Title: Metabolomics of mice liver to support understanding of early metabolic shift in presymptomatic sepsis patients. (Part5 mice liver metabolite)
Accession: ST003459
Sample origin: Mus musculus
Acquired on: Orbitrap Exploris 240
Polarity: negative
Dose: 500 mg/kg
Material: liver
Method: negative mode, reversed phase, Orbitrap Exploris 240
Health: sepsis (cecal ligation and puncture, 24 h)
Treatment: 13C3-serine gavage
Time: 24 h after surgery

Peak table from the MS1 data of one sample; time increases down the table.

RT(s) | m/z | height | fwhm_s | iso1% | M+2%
335 | 575.006 | 9.2e4 | 3 | - | -
335 | 441.045 | 8.1e4 | 4 | - | -
335 | 442.053 | 7.6e4 | 3 | - | -
335 | 301.933 | 7.2e4 | 4 | - | -
335 | 314.948 | 7.1e4 | 4 | - | -
335 | 421.927 | 6.9e4 | 4 | - | -
335 | 175.942 | 6.8e4 | 8 | - | -
335 | 501.080 | 2.2e5 | 3 | - | -
335 | 244.130 | 1.6e5 | 3 | - | -
335 | 367.961 | 1.3e5 | 4 | - | -
335 | 455.933 | 1.2e5 | 4 | - | -
335 | 354.999 | 1.2e5 | 5 | - | -
335 | 361.105 | 1.0e5 | 3 | - | -
335 | 306.999 | 8.4e4 | 5 | - | -
335 | 279.109 | 6.8e4 | 3 | - | -
335 | 426.930 | 5.1e4 | 4 | - | -
336 | 392.035 | 3.9e5 | 3 | 14 | -
336 | 382.006 | 3.0e5 | 3 | 15 | 34
336 | 298.966 | 2.5e5 | 5 | - | -
336 | 376.982 | 1.4e5 | 3 | - | -
336 | 170.046 | 1.1e5 | 3 | - | -
336 | 288.937 | 1.1e5 | 5 | - | -
336 | 371.977 | 1.0e5 | 3 | - | -
336 | 143.935 | 8.6e4 | 24 | - | -
336 | 202.072 | 8.4e4 | 3 | - | -
336 | 300.963 | 8.1e4 | 3 | - | -
336 | 641.377 | 7.7e4 | 3 | 57 | -
336 | 373.974 | 7.4e4 | 3 | - | -
336 | 290.934 | 6.2e4 | 5 | - | -
336 | 422.987 | 6.2e4 | 3 | - | -
336 | 630.866 | 6.1e4 | 5 | - | -
336 | 321.972 | 5.9e4 | 5 | - | -
336 | 359.230 | 5.4e4 | 3 | - | -
336 | 128.035 | 5.2e4 | 5 | - | -
336 | 366.953 | 5.1e4 | 5 | - | -
337 | 400.170 | 1.9e5 | 3 | - | -
337 | 566.282 | 7.2e4 | 2 | - | -
337 | 322.154 | 6.7e4 | 3 | - | -
337 | 445.194 | 5.4e4 | 3 | - | -
337 | 148.879 | 5.1e4 | 13 | - | -
